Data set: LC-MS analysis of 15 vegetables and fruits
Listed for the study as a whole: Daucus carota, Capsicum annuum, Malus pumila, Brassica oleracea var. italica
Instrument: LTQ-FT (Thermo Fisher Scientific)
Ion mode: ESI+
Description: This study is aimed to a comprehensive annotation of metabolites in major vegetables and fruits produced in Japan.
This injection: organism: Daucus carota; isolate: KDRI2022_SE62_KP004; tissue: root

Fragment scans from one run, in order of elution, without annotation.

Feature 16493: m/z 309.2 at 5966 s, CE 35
117.0: 70; 118.0: 536; 144.1: 78; 158.1: 84; 182.1: 53; 192.1: 999; 194.1: 63; 197.1: 54; 208.2: 78; 209.0: 96; 210.1: 180; 211.1: 94; 222.0: 58; 223.1: 147; 224.1: 102; 266.2: 47; 267.8: 61; 268.4: 134; 291.2: 74; 292.2: 191; 294.3: 73; 307.3: 160

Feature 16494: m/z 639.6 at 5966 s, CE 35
247.3: 103; 265.2: 82; 282.3: 999; 310.2: 51; 333.4: 306; 369.1: 70; 370.0: 55; 371.4: 77; 372.4: 41; 387.1: 68; 388.7: 175; 389.6: 264; 390.4: 295; 407.0: 137; 407.9: 181; 582.4: 40; 594.6: 791; 611.7: 100; 612.5: 69; 621.5: 252; 622.5: 542

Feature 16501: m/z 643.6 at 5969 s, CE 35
308.4: 92; 333.5: 65; 335.4: 999; 336.5: 226; 406.4: 44; 409.1: 49; 430.2: 50; 545.5: 49; 597.7: 110; 625.6: 199

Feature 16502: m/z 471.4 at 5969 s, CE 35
181.0: 141; 193.1: 169; 205.1: 198; 207.1: 164; 219.1: 278; 221.1: 200; 233.1: 307; 247.2: 257; 257.1: 198; 261.2: 200; 291.3: 164; 317.2: 185; 331.2: 419; 332.2: 320; 333.3: 630; 345.3: 466; 355.4: 182; 359.3: 457; 373.3: 559; 387.5: 208; 443.5: 422; 453.4: 999

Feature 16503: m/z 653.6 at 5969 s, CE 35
201.0: 244; 215.0: 249; 218.9: 139; 229.0: 128; 233.0: 94; 323.3: 257; 327.2: 109; 333.2: 107; 341.2: 122; 355.3: 276; 369.4: 154; 371.3: 120; 373.1: 108; 382.8: 125; 383.4: 999; 389.3: 159; 401.2: 330; 406.8: 189; 443.2: 99; 453.4: 98; 634.9: 661; 635.6: 846

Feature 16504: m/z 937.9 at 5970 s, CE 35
417.1: 999; 431.1: 623; 433.2: 147; 435.1: 98; 449.1: 95; 483.4: 44; 669.3: 136; 685.3: 108; 920.0: 48; 938.0: 59

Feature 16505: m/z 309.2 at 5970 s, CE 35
116.9: 61; 117.9: 562; 130.0: 50; 144.0: 90; 158.0: 82; 182.0: 58; 192.0: 999; 194.0: 61; 197.0: 55; 208.0: 49; 209.0: 108; 210.0: 163; 211.1: 104; 222.1: 61; 223.1: 142; 224.1: 116; 266.1: 67; 268.2: 193; 291.1: 54; 292.2: 178; 294.3: 74; 307.2: 145

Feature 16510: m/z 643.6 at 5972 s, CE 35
282.2: 68; 283.3: 62; 308.3: 80; 334.7: 91; 335.4: 999; 336.4: 291; 364.1: 64; 390.3: 52; 391.4: 72; 392.3: 87; 404.3: 65; 418.3: 51; 430.3: 54; 504.1: 124; 517.4: 84; 531.6: 84; 558.6: 64; 572.5: 55; 597.5: 100; 608.4: 51; 625.2: 282; 626.5: 51

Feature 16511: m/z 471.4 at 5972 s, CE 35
181.1: 210; 205.1: 190; 219.1: 323; 221.1: 226; 231.1: 218; 233.2: 300; 243.2: 230; 247.2: 213; 257.1: 221; 261.2: 248; 305.1: 213; 317.3: 248; 331.3: 519; 332.4: 225; 333.3: 620; 345.3: 419; 355.2: 219; 359.3: 433; 373.4: 679; 387.4: 273; 443.3: 496; 453.4: 999

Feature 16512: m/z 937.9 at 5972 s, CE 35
415.3: 46; 417.1: 999; 431.0: 497; 433.2: 81; 435.1: 221; 449.0: 73; 451.0: 61; 669.4: 118; 685.5: 262; 833.3: 42

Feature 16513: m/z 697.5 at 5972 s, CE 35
417.3: 192; 433.3: 178; 445.3: 211; 459.3: 336; 473.3: 225; 515.6: 271; 529.6: 223; 533.4: 271; 543.4: 240; 545.5: 202; 557.5: 767; 558.4: 524; 559.5: 448; 571.5: 568; 585.5: 440; 598.4: 336; 599.6: 517; 612.6: 177; 641.5: 694; 667.5: 229; 669.6: 906; 679.5: 999

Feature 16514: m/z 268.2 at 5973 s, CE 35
129.9: 57; 168.0: 76; 169.0: 93; 170.0: 102; 171.0: 78; 182.0: 740; 183.0: 999; 184.0: 260; 185.0: 167; 196.0: 368; 197.1: 698; 198.1: 361; 199.1: 111; 210.1: 97; 211.0: 162; 212.2: 75; 214.2: 55; 225.3: 59; 239.2: 77; 241.2: 69; 253.2: 69; 268.2: 85

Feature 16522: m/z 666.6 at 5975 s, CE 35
389.2: 272; 393.3: 101; 406.7: 100; 415.5: 120; 417.0: 220; 429.3: 107; 469.6: 209; 485.2: 101; 528.4: 114; 529.6: 137; 541.6: 137; 554.4: 109; 555.5: 214; 568.7: 163; 569.7: 204; 579.4: 139; 582.5: 111; 625.9: 102; 631.0: 114; 639.2: 112; 643.3: 120; 649.3: 999

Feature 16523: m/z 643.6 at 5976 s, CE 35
279.2: 41; 283.2: 47; 308.4: 128; 335.5: 999; 336.3: 186; 371.3: 66; 403.3: 45; 418.3: 44; 477.3: 44; 501.6: 49; 503.7: 80; 517.4: 47; 531.0: 95; 545.3: 58; 547.0: 43; 558.6: 52; 565.1: 93; 567.2: 95; 595.7: 42; 597.8: 155; 607.4: 49; 625.4: 104

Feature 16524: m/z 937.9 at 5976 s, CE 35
417.1: 999; 431.1: 373; 433.2: 74; 449.1: 105; 685.5: 164; 877.0: 45; 919.5: 71

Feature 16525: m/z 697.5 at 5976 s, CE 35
417.3: 262; 421.3: 202; 459.4: 402; 487.4: 228; 527.3: 220; 529.5: 414; 533.3: 233; 541.6: 215; 543.5: 242; 557.4: 758; 558.5: 387; 559.5: 501; 569.5: 270; 571.4: 518; 585.6: 578; 598.4: 345; 599.5: 671; 613.5: 199; 641.5: 669; 667.5: 311; 669.6: 999; 679.4: 851

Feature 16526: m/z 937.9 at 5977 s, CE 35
415.0: 118; 417.1: 999; 418.2: 153; 431.0: 664; 432.2: 130; 433.2: 103; 434.5: 143; 435.4: 110; 448.7: 49; 449.3: 108; 458.3: 86; 627.5: 67; 669.4: 54; 685.5: 175; 686.5: 124; 921.0: 49

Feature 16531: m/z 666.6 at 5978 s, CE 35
306.9: 136; 335.3: 125; 389.2: 506; 399.3: 164; 406.7: 433; 414.2: 123; 415.2: 313; 417.3: 316; 429.4: 165; 458.5: 123; 469.4: 138; 507.3: 173; 517.5: 153; 527.4: 238; 555.5: 381; 568.4: 122; 569.4: 396; 577.4: 127; 597.2: 149; 621.5: 373; 649.2: 999; 649.8: 432

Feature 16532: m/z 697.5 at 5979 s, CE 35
419.4: 185; 445.3: 213; 459.4: 279; 473.4: 194; 529.5: 248; 541.4: 178; 543.6: 243; 545.5: 220; 557.3: 656; 558.4: 456; 559.3: 573; 569.6: 193; 571.5: 395; 585.5: 349; 598.5: 334; 599.5: 592; 641.5: 738; 655.5: 184; 667.6: 233; 669.6: 806; 678.9: 182; 679.6: 999

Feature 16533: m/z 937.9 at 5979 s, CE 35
415.2: 50; 417.1: 999; 418.2: 263; 431.1: 530; 432.1: 103; 433.1: 59; 435.0: 255; 436.2: 73; 449.3: 84; 685.5: 151; 686.6: 84

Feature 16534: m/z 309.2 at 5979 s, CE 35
94.0: 46; 116.9: 63; 117.9: 559; 129.9: 52; 144.0: 82; 158.0: 89; 182.0: 51; 192.1: 999; 194.2: 63; 196.1: 53; 197.0: 60; 209.0: 149; 210.0: 191; 211.1: 111; 222.1: 56; 223.0: 140; 224.1: 120; 266.1: 57; 268.3: 199; 292.2: 175; 294.3: 54; 307.3: 125

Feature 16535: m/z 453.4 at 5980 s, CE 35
203.1: 197; 205.2: 165; 215.1: 291; 217.0: 174; 229.1: 382; 231.1: 212; 241.0: 152; 243.1: 491; 255.1: 168; 257.1: 382; 269.1: 193; 299.3: 170; 301.2: 160; 313.2: 353; 315.4: 445; 327.3: 400; 340.5: 175; 341.3: 587; 354.3: 295; 355.4: 999; 369.4: 515; 383.2: 184

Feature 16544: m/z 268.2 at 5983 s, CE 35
130.0: 60; 168.1: 61; 169.1: 40; 170.1: 79; 181.2: 43; 182.0: 999; 183.1: 241; 184.0: 146; 196.0: 524; 197.0: 411; 198.1: 133; 210.0: 148; 211.0: 88; 214.2: 79; 238.2: 70; 240.1: 65; 252.1: 45; 268.2: 133

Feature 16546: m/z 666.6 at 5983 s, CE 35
311.3: 97; 389.2: 178; 406.7: 97; 415.3: 74; 417.5: 206; 435.2: 157; 445.5: 59; 467.3: 57; 469.4: 159; 470.5: 57; 484.2: 65; 491.5: 68; 527.1: 55; 541.4: 78; 553.4: 65; 575.4: 64; 599.2: 83; 605.0: 58; 625.4: 81; 631.4: 62; 649.4: 999; 650.6: 141

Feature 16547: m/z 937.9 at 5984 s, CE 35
417.2: 999; 418.1: 352; 431.0: 534; 432.0: 105; 433.4: 151; 434.8: 220; 435.4: 78; 439.5: 44; 448.9: 149; 450.0: 71; 458.2: 54; 669.2: 171; 685.7: 95; 686.7: 44; 920.8: 43

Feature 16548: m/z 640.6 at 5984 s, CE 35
247.3: 60; 282.2: 930; 333.4: 189; 369.2: 125; 371.2: 120; 372.4: 56; 387.1: 103; 388.4: 55; 389.2: 606; 390.2: 268; 406.9: 425; 407.9: 219; 564.2: 60; 594.6: 999; 611.4: 109; 612.7: 41; 621.5: 437; 622.5: 244

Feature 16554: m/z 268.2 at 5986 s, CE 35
129.9: 84; 168.0: 70; 170.0: 66; 182.0: 999; 183.1: 201; 184.1: 139; 196.0: 445; 197.0: 373; 198.0: 125; 210.1: 125; 211.1: 88; 212.2: 43; 214.1: 83; 238.1: 63; 240.2: 73; 268.3: 151

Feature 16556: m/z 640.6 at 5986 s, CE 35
265.3: 72; 282.3: 975; 333.4: 130; 369.2: 58; 370.1: 48; 371.2: 139; 387.1: 54; 389.3: 489; 390.3: 212; 406.4: 103; 407.1: 184; 408.0: 110; 594.6: 999; 611.5: 136; 612.6: 69; 621.5: 305; 622.5: 322

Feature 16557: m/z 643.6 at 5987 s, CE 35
229.1: 42; 267.1: 42; 309.3: 42; 335.4: 999; 336.4: 541; 337.4: 175; 371.3: 40; 382.3: 44; 412.1: 46; 447.1: 99; 478.7: 50; 486.5: 45; 521.7: 62; 566.3: 67; 586.7: 46; 608.2: 70; 612.5: 43; 625.6: 43; 626.3: 204; 627.3: 209; 630.9: 61

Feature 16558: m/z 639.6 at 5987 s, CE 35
369.2: 80; 371.3: 138; 387.2: 86; 389.2: 999; 406.8: 557; 563.1: 95; 581.3: 63; 611.5: 204; 621.4: 909

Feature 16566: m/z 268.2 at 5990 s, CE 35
129.9: 68; 168.0: 69; 169.0: 40; 170.1: 68; 181.2: 44; 182.0: 999; 183.1: 237; 184.1: 164; 196.1: 456; 197.0: 337; 198.1: 104; 210.0: 105; 211.2: 77; 214.1: 78; 238.2: 76; 240.2: 61; 268.1: 137

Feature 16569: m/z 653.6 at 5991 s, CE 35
187.0: 55; 201.1: 136; 204.9: 61; 215.2: 107; 219.0: 115; 265.2: 67; 327.2: 69; 333.2: 60; 341.3: 70; 355.2: 96; 369.2: 99; 371.2: 129; 383.3: 664; 389.3: 112; 401.3: 265; 403.2: 72; 406.5: 60; 439.2: 80; 443.4: 73; 599.6: 56; 635.3: 999; 636.5: 77

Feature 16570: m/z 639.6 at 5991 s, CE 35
249.4: 73; 301.3: 51; 369.2: 136; 371.1: 133; 387.1: 78; 388.5: 43; 389.3: 864; 406.8: 555; 429.6: 52; 533.4: 90; 547.6: 44; 551.3: 56; 563.2: 53; 565.2: 45; 581.4: 182; 603.3: 52; 611.5: 288; 620.8: 110; 621.4: 999; 622.4: 118

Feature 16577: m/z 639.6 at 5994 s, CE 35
369.3: 96; 371.3: 215; 387.1: 80; 389.2: 833; 406.9: 514; 451.3: 70; 453.5: 55; 457.5: 42; 533.5: 44; 563.3: 93; 579.4: 52; 581.3: 68; 611.4: 328; 621.4: 999

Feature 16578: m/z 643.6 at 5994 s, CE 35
223.3: 98; 273.6: 69; 283.2: 68; 309.3: 85; 320.5: 107; 323.4: 100; 335.3: 999; 336.4: 572; 337.3: 252; 341.0: 87; 349.5: 67; 356.4: 76; 365.3: 115; 379.3: 115; 433.4: 81; 469.6: 132; 577.5: 80; 608.1: 74; 609.1: 98; 625.8: 191; 626.8: 219; 627.7: 408

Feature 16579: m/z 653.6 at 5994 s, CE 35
201.0: 138; 202.9: 75; 215.1: 72; 219.0: 102; 285.1: 63; 299.1: 75; 325.4: 52; 327.3: 130; 345.1: 54; 355.4: 86; 369.3: 123; 373.2: 69; 383.3: 567; 389.3: 188; 401.1: 317; 403.4: 79; 439.5: 83; 471.4: 51; 526.4: 52; 579.1: 58; 593.3: 72; 635.5: 999

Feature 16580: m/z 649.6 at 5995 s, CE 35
263.2: 67; 291.4: 40; 311.2: 110; 319.3: 52; 323.3: 163; 351.2: 100; 367.4: 69; 369.2: 339; 497.0: 58; 575.6: 999; 589.5: 98; 592.8: 214; 593.4: 290; 605.5: 82; 607.3: 73; 613.6: 66; 614.4: 81; 631.4: 340; 632.5: 129

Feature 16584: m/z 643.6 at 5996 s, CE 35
308.2: 66; 335.3: 999; 336.5: 329; 625.3: 129; 626.0: 48

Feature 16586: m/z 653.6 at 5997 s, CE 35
201.1: 201; 215.1: 188; 229.2: 94; 247.2: 97; 285.2: 110; 299.1: 135; 327.0: 106; 333.0: 144; 355.4: 151; 369.4: 147; 373.0: 101; 383.3: 999; 389.3: 195; 390.6: 90; 400.7: 127; 401.4: 191; 406.9: 108; 443.2: 91; 509.2: 91; 595.1: 98; 635.0: 247; 635.6: 952

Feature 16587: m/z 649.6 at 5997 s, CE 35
245.4: 125; 257.1: 42; 263.1: 46; 311.1: 56; 319.4: 69; 323.3: 97; 351.1: 118; 369.3: 398; 517.3: 55; 575.6: 999; 591.3: 83; 592.6: 196; 593.3: 207; 631.4: 197; 632.5: 90

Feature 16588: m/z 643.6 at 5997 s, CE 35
213.1: 86; 227.0: 61; 265.0: 66; 308.4: 144; 309.3: 110; 335.4: 999; 336.5: 941; 337.3: 213; 345.0: 57; 373.3: 59; 393.1: 61; 399.3: 59; 400.3: 60; 435.0: 84; 465.5: 61; 570.2: 115; 581.3: 60; 594.3: 77; 601.3: 64; 609.4: 191; 626.3: 348; 627.4: 504

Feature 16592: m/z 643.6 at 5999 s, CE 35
335.4: 999; 336.3: 301; 337.3: 108; 607.7: 65; 625.4: 270

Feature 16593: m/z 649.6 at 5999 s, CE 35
245.4: 64; 263.1: 94; 291.3: 94; 323.3: 154; 351.3: 223; 367.4: 62; 369.3: 673; 391.2: 90; 417.5: 130; 575.6: 999; 587.3: 91; 588.8: 55; 589.5: 80; 592.7: 412; 593.4: 351; 613.0: 96; 614.4: 68; 615.4: 59; 617.8: 89; 630.8: 72; 631.5: 531; 632.8: 91

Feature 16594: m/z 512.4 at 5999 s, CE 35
301.1: 45; 495.2: 999

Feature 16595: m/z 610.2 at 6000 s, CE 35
221.0: 44; 266.9: 240; 281.0: 104; 355.0: 999; 370.9: 64

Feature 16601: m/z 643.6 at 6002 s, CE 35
308.4: 87; 335.3: 999; 336.4: 232; 625.4: 98

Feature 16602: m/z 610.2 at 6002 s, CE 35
221.1: 71; 267.0: 238; 281.1: 86; 355.0: 999; 591.3: 43

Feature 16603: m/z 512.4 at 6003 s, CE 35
301.0: 46; 495.3: 999

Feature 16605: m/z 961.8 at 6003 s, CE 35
373.3: 54; 625.5: 999; 642.2: 65; 642.9: 341; 888.0: 70

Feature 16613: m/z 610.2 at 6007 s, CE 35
266.9: 195; 281.2: 106; 355.0: 999; 371.0: 61; 591.4: 43; 592.5: 41

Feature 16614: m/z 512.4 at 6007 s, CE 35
301.0: 45; 327.3: 48; 495.2: 999

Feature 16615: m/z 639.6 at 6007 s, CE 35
247.3: 89; 265.2: 79; 282.3: 849; 283.5: 84; 308.0: 64; 333.5: 790; 335.5: 74; 371.2: 143; 372.1: 81; 388.4: 63; 389.3: 252; 390.1: 312; 406.8: 200; 408.0: 251; 577.2: 79; 591.0: 66; 594.5: 999; 611.3: 122; 612.5: 105; 621.3: 207; 622.4: 586; 623.2: 92

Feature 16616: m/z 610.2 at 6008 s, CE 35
221.1: 60; 267.0: 201; 268.0: 100; 281.1: 81; 282.0: 104; 355.0: 800; 356.0: 999; 372.2: 55; 592.4: 89; 593.6: 80

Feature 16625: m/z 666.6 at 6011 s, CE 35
282.8: 135; 312.2: 104; 369.4: 87; 371.2: 190; 389.3: 135; 415.5: 130; 417.2: 116; 429.0: 228; 486.1: 90; 551.5: 91; 579.2: 129; 600.4: 136; 606.3: 138; 607.3: 250; 608.3: 123; 609.6: 101; 618.2: 184; 631.4: 192; 632.4: 92; 635.3: 127; 649.4: 999; 666.7: 167

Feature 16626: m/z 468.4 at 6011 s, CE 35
451.2: 999

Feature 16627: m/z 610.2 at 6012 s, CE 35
221.0: 63; 266.9: 239; 268.0: 147; 281.0: 69; 282.0: 78; 355.1: 735; 356.0: 999; 372.0: 63; 577.8: 47; 592.5: 50; 593.5: 67

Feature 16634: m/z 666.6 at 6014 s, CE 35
217.4: 444; 251.2: 362; 280.3: 479; 306.1: 365; 457.4: 459; 496.5: 391; 498.6: 430; 510.3: 805; 520.6: 599; 554.5: 705; 578.6: 507; 603.4: 609; 606.4: 524; 609.7: 618; 613.4: 518; 616.7: 427; 617.5: 636; 625.8: 710; 631.3: 954; 634.8: 440; 648.1: 999; 649.0: 845

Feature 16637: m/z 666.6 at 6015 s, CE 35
340.8: 100; 371.0: 244; 379.5: 209; 389.5: 100; 401.0: 147; 403.3: 194; 407.2: 107; 429.4: 174; 533.1: 126; 537.5: 122; 551.3: 107; 567.4: 119; 579.4: 140; 593.4: 149; 597.2: 108; 607.4: 149; 614.4: 132; 631.3: 221; 635.8: 107; 649.5: 999; 650.8: 154; 651.6: 100

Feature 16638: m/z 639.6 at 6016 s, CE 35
282.9: 68; 301.0: 66; 304.7: 44; 333.3: 77; 335.5: 54; 369.3: 124; 371.3: 369; 389.3: 815; 406.2: 90; 406.9: 477; 439.3: 57; 533.5: 52; 547.3: 46; 551.5: 122; 563.4: 95; 579.4: 137; 581.4: 140; 603.4: 67; 604.1: 55; 611.6: 236; 621.4: 999; 622.2: 47

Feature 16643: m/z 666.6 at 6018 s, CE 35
335.2: 97; 426.8: 153; 488.4: 92; 498.6: 170; 523.5: 87; 553.2: 140; 571.4: 211; 581.3: 103; 592.5: 98; 599.4: 88; 606.3: 242; 610.1: 165; 610.8: 98; 620.0: 96; 620.9: 92; 622.8: 89; 630.2: 230; 631.4: 112; 632.4: 79; 635.5: 126; 648.3: 999; 649.4: 401

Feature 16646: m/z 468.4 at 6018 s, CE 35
450.4: 152; 451.1: 999

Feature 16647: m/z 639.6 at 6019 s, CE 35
327.2: 58; 333.5: 77; 369.2: 115; 371.2: 281; 386.8: 52; 387.5: 77; 389.2: 768; 390.9: 61; 406.9: 382; 419.3: 41; 465.5: 45; 517.5: 49; 547.7: 46; 565.3: 71; 579.5: 91; 581.4: 66; 611.5: 298; 620.8: 174; 621.4: 999; 622.3: 75

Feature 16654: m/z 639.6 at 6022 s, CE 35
191.1: 41; 221.1: 45; 335.4: 57; 341.3: 81; 369.3: 87; 371.2: 243; 387.1: 85; 388.8: 53; 389.4: 650; 406.3: 67; 407.0: 355; 425.6: 59; 439.5: 93; 497.0: 61; 565.1: 107; 579.2: 58; 611.5: 244; 621.4: 999
